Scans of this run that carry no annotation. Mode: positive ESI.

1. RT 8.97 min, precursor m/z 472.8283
	{"mz": 133.0868, "i": 100}
	{"mz": 144.0755, "i": 74}
	{"mz": 177.1113, "i": 91}
	{"mz": 221.1384, "i": 39}
	{"mz": 289.1584, "i": 36}
	{"mz": 315.1808, "i": 34}
	{"mz": 333.1855, "i": 44}
	{"mz": 375.2003, "i": 41}
	{"mz": 377.2108, "i": 57}
	{"mz": 437.2336, "i": 28}

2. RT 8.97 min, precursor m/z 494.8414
	{"mz": 133.0883, "i": 53}
	{"mz": 144.0779, "i": 51}
	{"mz": 166.0877, "i": 35}
	{"mz": 177.1108, "i": 66}
	{"mz": 333.1875, "i": 37}
	{"mz": 377.2094, "i": 34}
	{"mz": 399.2777, "i": 35}
	{"mz": 427.2101, "i": 100}

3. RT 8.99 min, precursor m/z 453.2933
	{"mz": 133.0884, "i": 6}
	{"mz": 144.0796, "i": 4}
	{"mz": 333.1913, "i": 3}
	{"mz": 421.2440, "i": 4}
	{"mz": 428.2781, "i": 4}
	{"mz": 437.2365, "i": 3}
	{"mz": 450.2879, "i": 7}
	{"mz": 450.7811, "i": 7}
	{"mz": 451.2791, "i": 3}
	{"mz": 453.2935, "i": 100}

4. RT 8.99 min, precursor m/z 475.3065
	{"mz": 127.0375, "i": 5}
	{"mz": 133.0866, "i": 7}
	{"mz": 144.0764, "i": 6}
	{"mz": 199.0962, "i": 7}
	{"mz": 333.1912, "i": 4}
	{"mz": 337.1597, "i": 7}
	{"mz": 377.2008, "i": 10}
	{"mz": 437.2359, "i": 5}
	{"mz": 473.3419, "i": 18}
	{"mz": 475.3041, "i": 100}

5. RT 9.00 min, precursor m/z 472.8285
	{"mz": 121.0667, "i": 46}
	{"mz": 133.0859, "i": 100}
	{"mz": 177.1160, "i": 67}
	{"mz": 233.0751, "i": 44}
	{"mz": 450.2832, "i": 37}

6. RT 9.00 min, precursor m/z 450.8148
	{"mz": 177.1132, "i": 64}
	{"mz": 277.1020, "i": 46}
	{"mz": 289.1601, "i": 50}
	{"mz": 333.1860, "i": 100}
	{"mz": 419.2312, "i": 53}
	{"mz": 428.7659, "i": 49}

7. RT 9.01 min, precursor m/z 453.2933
	{"mz": 177.1109, "i": 7}
	{"mz": 289.1612, "i": 5}
	{"mz": 437.2411, "i": 5}
	{"mz": 450.7834, "i": 7}
	{"mz": 453.2925, "i": 100}

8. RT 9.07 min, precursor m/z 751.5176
	{"mz": 751.3463, "i": 1}
	{"mz": 751.5166, "i": 100}

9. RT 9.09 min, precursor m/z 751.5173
	{"mz": 751.5182, "i": 100}

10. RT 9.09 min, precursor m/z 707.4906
	{"mz": 177.1095, "i": 1}
	{"mz": 707.4918, "i": 100}

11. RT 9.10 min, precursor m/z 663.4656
	{"mz": 663.4655, "i": 100}

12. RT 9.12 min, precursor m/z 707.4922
	{"mz": 707.4913, "i": 100}

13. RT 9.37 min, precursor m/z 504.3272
	{"mz": 133.0887, "i": 8}
	{"mz": 144.0759, "i": 6}
	{"mz": 177.1151, "i": 8}
	{"mz": 289.1662, "i": 10}
	{"mz": 421.2393, "i": 5}
	{"mz": 501.3226, "i": 6}
	{"mz": 504.3258, "i": 100}

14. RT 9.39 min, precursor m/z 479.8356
	{"mz": 133.0859, "i": 100}
	{"mz": 177.1122, "i": 41}
	{"mz": 333.1908, "i": 34}

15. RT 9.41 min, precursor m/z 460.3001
	{"mz": 177.1083, "i": 4}
	{"mz": 333.1921, "i": 8}
	{"mz": 457.3064, "i": 5}
	{"mz": 457.7873, "i": 5}
	{"mz": 460.2987, "i": 100}

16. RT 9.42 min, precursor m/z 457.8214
	{"mz": 133.0912, "i": 76}
	{"mz": 144.0767, "i": 89}
	{"mz": 177.1148, "i": 100}
	{"mz": 221.1372, "i": 85}
	{"mz": 326.3009, "i": 84}
	{"mz": 375.1992, "i": 94}

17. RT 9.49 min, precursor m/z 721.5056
	{"mz": 721.5078, "i": 100}

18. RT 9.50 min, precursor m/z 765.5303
	{"mz": 765.5301, "i": 100}

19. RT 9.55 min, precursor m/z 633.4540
	{"mz": 631.4102, "i": 1}
	{"mz": 633.4551, "i": 100}

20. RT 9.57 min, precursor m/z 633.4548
	{"mz": 633.4543, "i": 100}
	{"mz": 633.8054, "i": 2}

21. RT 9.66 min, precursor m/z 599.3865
	{"mz": 133.0862, "i": 5}
	{"mz": 144.0772, "i": 4}
	{"mz": 166.0907, "i": 6}
	{"mz": 177.1182, "i": 4}
	{"mz": 377.2131, "i": 4}
	{"mz": 599.3873, "i": 100}

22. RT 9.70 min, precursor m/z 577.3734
	{"mz": 133.0904, "i": 4}
	{"mz": 144.0772, "i": 7}
	{"mz": 177.1176, "i": 4}
	{"mz": 574.4041, "i": 8}
	{"mz": 575.4115, "i": 5}
	{"mz": 577.3728, "i": 100}

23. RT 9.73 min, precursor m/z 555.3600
	{"mz": 133.0866, "i": 6}
	{"mz": 144.0754, "i": 6}
	{"mz": 166.0905, "i": 4}
	{"mz": 177.1130, "i": 6}
	{"mz": 289.1569, "i": 4}
	{"mz": 555.3601, "i": 100}

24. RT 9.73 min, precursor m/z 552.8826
	{"mz": 133.0862, "i": 100}
	{"mz": 144.0743, "i": 39}
	{"mz": 166.0906, "i": 55}
	{"mz": 177.1125, "i": 44}
	{"mz": 188.0999, "i": 39}
	{"mz": 289.1615, "i": 36}
	{"mz": 333.1881, "i": 67}

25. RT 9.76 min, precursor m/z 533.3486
	{"mz": 133.0832, "i": 4}
	{"mz": 144.0735, "i": 5}
	{"mz": 177.1110, "i": 2}
	{"mz": 377.2183, "i": 3}
	{"mz": 441.3176, "i": 3}
	{"mz": 481.2584, "i": 3}
	{"mz": 533.3481, "i": 100}

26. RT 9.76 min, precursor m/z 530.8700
	{"mz": 133.0877, "i": 42}
	{"mz": 144.0772, "i": 38}
	{"mz": 177.1110, "i": 71}
	{"mz": 333.1912, "i": 100}
	{"mz": 413.2934, "i": 44}
	{"mz": 525.2830, "i": 38}

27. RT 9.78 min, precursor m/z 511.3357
	{"mz": 133.0850, "i": 4}
	{"mz": 144.0766, "i": 6}
	{"mz": 166.0882, "i": 4}
	{"mz": 177.1120, "i": 5}
	{"mz": 287.1483, "i": 4}
	{"mz": 289.1640, "i": 3}
	{"mz": 333.1852, "i": 5}
	{"mz": 377.2185, "i": 5}
	{"mz": 508.8298, "i": 5}
	{"mz": 511.3362, "i": 100}

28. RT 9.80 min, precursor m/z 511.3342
	{"mz": 133.0873, "i": 6}
	{"mz": 144.0785, "i": 9}
	{"mz": 166.0922, "i": 6}
	{"mz": 210.1149, "i": 6}
	{"mz": 221.1356, "i": 5}
	{"mz": 508.3244, "i": 5}
	{"mz": 511.3333, "i": 100}

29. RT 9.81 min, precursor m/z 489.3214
	{"mz": 133.0860, "i": 5}
	{"mz": 144.0789, "i": 7}
	{"mz": 177.1101, "i": 6}
	{"mz": 333.1877, "i": 4}
	{"mz": 486.3177, "i": 4}
	{"mz": 489.3220, "i": 100}

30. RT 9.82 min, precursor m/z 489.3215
	{"mz": 133.0857, "i": 3}
	{"mz": 144.0737, "i": 3}
	{"mz": 166.0881, "i": 3}
	{"mz": 177.1136, "i": 5}
	{"mz": 333.1850, "i": 5}
	{"mz": 377.2147, "i": 4}
	{"mz": 481.2516, "i": 5}
	{"mz": 486.8127, "i": 3}
	{"mz": 487.3458, "i": 4}
	{"mz": 489.3212, "i": 100}

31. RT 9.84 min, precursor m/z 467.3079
	{"mz": 133.0907, "i": 10}
	{"mz": 177.1105, "i": 8}
	{"mz": 464.2998, "i": 6}
	{"mz": 464.3759, "i": 8}
	{"mz": 467.3094, "i": 100}

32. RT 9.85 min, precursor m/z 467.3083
	{"mz": 133.0864, "i": 5}
	{"mz": 144.0760, "i": 8}
	{"mz": 166.0903, "i": 4}
	{"mz": 464.3722, "i": 5}
	{"mz": 467.3077, "i": 100}

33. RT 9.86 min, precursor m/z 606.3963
	{"mz": 603.4434, "i": 34}
	{"mz": 604.4485, "i": 26}
	{"mz": 606.3956, "i": 100}

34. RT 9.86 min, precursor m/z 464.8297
	{"mz": 144.0774, "i": 100}
	{"mz": 177.1143, "i": 84}
	{"mz": 463.2940, "i": 95}

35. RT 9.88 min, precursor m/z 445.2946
	{"mz": 437.2325, "i": 26}
	{"mz": 442.2856, "i": 25}
	{"mz": 443.3359, "i": 36}
	{"mz": 445.2951, "i": 100}

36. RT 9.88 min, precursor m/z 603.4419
	{"mz": 144.1023, "i": 18}
	{"mz": 603.4409, "i": 100}

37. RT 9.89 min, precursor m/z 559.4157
	{"mz": 144.1041, "i": 3}
	{"mz": 559.4161, "i": 100}

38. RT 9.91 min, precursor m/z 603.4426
	{"mz": 144.0999, "i": 7}
	{"mz": 603.4415, "i": 100}

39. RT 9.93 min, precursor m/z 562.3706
	{"mz": 152.0679, "i": 3}
	{"mz": 210.1099, "i": 2}
	{"mz": 226.1015, "i": 2}
	{"mz": 445.2921, "i": 2}
	{"mz": 476.2689, "i": 2}
	{"mz": 559.3520, "i": 2}
	{"mz": 559.4150, "i": 28}
	{"mz": 560.4190, "i": 20}
	{"mz": 562.3705, "i": 100}

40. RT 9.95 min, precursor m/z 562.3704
	{"mz": 445.2931, "i": 3}
	{"mz": 476.2624, "i": 4}
	{"mz": 559.4180, "i": 26}
	{"mz": 560.4207, "i": 22}
	{"mz": 562.3709, "i": 100}

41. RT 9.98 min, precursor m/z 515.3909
	{"mz": 144.1004, "i": 3}
	{"mz": 515.3910, "i": 100}

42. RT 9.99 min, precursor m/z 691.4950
	{"mz": 691.4950, "i": 100}

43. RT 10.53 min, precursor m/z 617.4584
	{"mz": 616.4574, "i": 1}
	{"mz": 617.4590, "i": 100}

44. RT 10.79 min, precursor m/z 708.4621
	{"mz": 133.0854, "i": 8}
	{"mz": 166.0929, "i": 5}
	{"mz": 177.1116, "i": 13}
	{"mz": 421.2384, "i": 7}
	{"mz": 708.4637, "i": 100}

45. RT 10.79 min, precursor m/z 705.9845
	{"mz": 133.0849, "i": 100}
	{"mz": 144.0769, "i": 36}
	{"mz": 166.0901, "i": 41}
	{"mz": 177.1122, "i": 83}
	{"mz": 232.1271, "i": 37}
	{"mz": 421.2440, "i": 48}
	{"mz": 422.2494, "i": 45}

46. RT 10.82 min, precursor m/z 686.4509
	{"mz": 133.0880, "i": 3}
	{"mz": 144.0789, "i": 5}
	{"mz": 221.1380, "i": 4}
	{"mz": 686.4494, "i": 100}

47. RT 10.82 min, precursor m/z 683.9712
	{"mz": 124.0808, "i": 33}
	{"mz": 133.0862, "i": 76}
	{"mz": 134.0875, "i": 23}
	{"mz": 144.0762, "i": 100}
	{"mz": 166.0908, "i": 37}
	{"mz": 177.1108, "i": 51}
	{"mz": 188.1030, "i": 34}
	{"mz": 289.1621, "i": 23}
	{"mz": 333.1909, "i": 24}
	{"mz": 377.2130, "i": 24}

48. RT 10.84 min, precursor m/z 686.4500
	{"mz": 133.0842, "i": 4}
	{"mz": 144.0761, "i": 5}
	{"mz": 166.0881, "i": 6}
	{"mz": 177.1130, "i": 7}
	{"mz": 377.2092, "i": 7}
	{"mz": 686.4500, "i": 100}

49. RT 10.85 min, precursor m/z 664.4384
	{"mz": 133.0861, "i": 5}
	{"mz": 144.0767, "i": 5}
	{"mz": 166.0909, "i": 4}
	{"mz": 177.1099, "i": 3}
	{"mz": 221.1356, "i": 3}
	{"mz": 377.2139, "i": 3}
	{"mz": 664.4368, "i": 100}

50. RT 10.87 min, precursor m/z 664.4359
	{"mz": 133.0854, "i": 3}
	{"mz": 144.0759, "i": 5}
	{"mz": 166.0864, "i": 5}
	{"mz": 177.1144, "i": 5}
	{"mz": 188.1054, "i": 3}
	{"mz": 421.2397, "i": 3}
	{"mz": 529.3744, "i": 2}
	{"mz": 658.3978, "i": 3}
	{"mz": 661.4913, "i": 5}
	{"mz": 664.4349, "i": 100}

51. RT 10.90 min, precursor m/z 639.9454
	{"mz": 133.0859, "i": 83}
	{"mz": 144.0750, "i": 100}
	{"mz": 155.0984, "i": 34}
	{"mz": 166.0915, "i": 60}
	{"mz": 177.1107, "i": 89}
	{"mz": 188.1023, "i": 38}
	{"mz": 210.1131, "i": 31}
	{"mz": 222.1488, "i": 32}
	{"mz": 333.1887, "i": 58}
	{"mz": 377.2128, "i": 74}

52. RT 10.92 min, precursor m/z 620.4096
	{"mz": 133.0843, "i": 8}
	{"mz": 144.0757, "i": 6}
	{"mz": 177.1152, "i": 3}
	{"mz": 188.0998, "i": 3}
	{"mz": 289.1647, "i": 3}
	{"mz": 377.2114, "i": 6}
	{"mz": 611.3244, "i": 3}
	{"mz": 620.4086, "i": 100}

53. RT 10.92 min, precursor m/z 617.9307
	{"mz": 124.0787, "i": 17}
	{"mz": 133.0863, "i": 52}
	{"mz": 144.0765, "i": 33}
	{"mz": 166.0894, "i": 32}
	{"mz": 169.1976, "i": 20}
	{"mz": 177.1136, "i": 34}
	{"mz": 221.1392, "i": 32}
	{"mz": 377.2092, "i": 38}
	{"mz": 421.2381, "i": 26}
	{"mz": 615.4385, "i": 100}

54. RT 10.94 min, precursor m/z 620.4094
	{"mz": 133.0855, "i": 9}
	{"mz": 144.0746, "i": 5}
	{"mz": 177.1127, "i": 11}
	{"mz": 221.1352, "i": 5}
	{"mz": 620.4091, "i": 100}

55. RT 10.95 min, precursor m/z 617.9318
	{"mz": 133.0866, "i": 80}
	{"mz": 144.0764, "i": 57}
	{"mz": 166.0899, "i": 56}
	{"mz": 177.1140, "i": 95}
	{"mz": 188.1041, "i": 56}
	{"mz": 377.2118, "i": 59}
	{"mz": 615.4359, "i": 100}

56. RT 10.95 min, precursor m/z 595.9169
	{"mz": 117.0922, "i": 25}
	{"mz": 133.0866, "i": 87}
	{"mz": 144.0787, "i": 65}
	{"mz": 166.0905, "i": 100}
	{"mz": 177.1118, "i": 38}
	{"mz": 188.1025, "i": 31}
	{"mz": 221.1374, "i": 29}
	{"mz": 333.1852, "i": 30}
	{"mz": 377.2153, "i": 34}
	{"mz": 421.2392, "i": 25}

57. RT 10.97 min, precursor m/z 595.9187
	{"mz": 117.0933, "i": 57}
	{"mz": 133.0861, "i": 100}
	{"mz": 144.0752, "i": 87}
	{"mz": 166.0897, "i": 49}
	{"mz": 177.1125, "i": 53}
	{"mz": 188.0989, "i": 35}
	{"mz": 377.2163, "i": 56}
	{"mz": 569.3024, "i": 32}

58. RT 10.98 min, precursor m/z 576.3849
	{"mz": 133.0854, "i": 7}
	{"mz": 166.0902, "i": 6}
	{"mz": 177.1141, "i": 14}
	{"mz": 289.1613, "i": 6}
	{"mz": 576.3835, "i": 100}

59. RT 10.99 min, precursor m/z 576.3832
	{"mz": 166.0912, "i": 6}
	{"mz": 177.1125, "i": 5}
	{"mz": 188.1029, "i": 4}
	{"mz": 221.1352, "i": 5}
	{"mz": 333.1876, "i": 10}
	{"mz": 377.2098, "i": 4}
	{"mz": 569.3110, "i": 5}
	{"mz": 576.3831, "i": 100}

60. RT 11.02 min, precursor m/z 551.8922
	{"mz": 133.0860, "i": 100}
	{"mz": 144.0755, "i": 74}
	{"mz": 166.0909, "i": 68}
	{"mz": 188.1048, "i": 67}
	{"mz": 210.1161, "i": 35}
	{"mz": 377.2129, "i": 33}

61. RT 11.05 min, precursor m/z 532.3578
	{"mz": 133.0860, "i": 10}
	{"mz": 144.0760, "i": 5}
	{"mz": 166.0912, "i": 5}
	{"mz": 177.1139, "i": 7}
	{"mz": 525.2842, "i": 4}
	{"mz": 532.3583, "i": 100}

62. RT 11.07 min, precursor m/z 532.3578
	{"mz": 133.0860, "i": 6}
	{"mz": 144.0770, "i": 10}
	{"mz": 166.0909, "i": 5}
	{"mz": 333.1854, "i": 5}
	{"mz": 421.2481, "i": 6}
	{"mz": 525.2957, "i": 7}
	{"mz": 532.3562, "i": 100}

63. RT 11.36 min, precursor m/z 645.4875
	{"mz": 645.4902, "i": 100}

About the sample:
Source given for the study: Homo sapiens
Acquired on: maXis
Material: child mattress dust
Health: no asthma
Study: Mattress Dust
Keywords: asthma
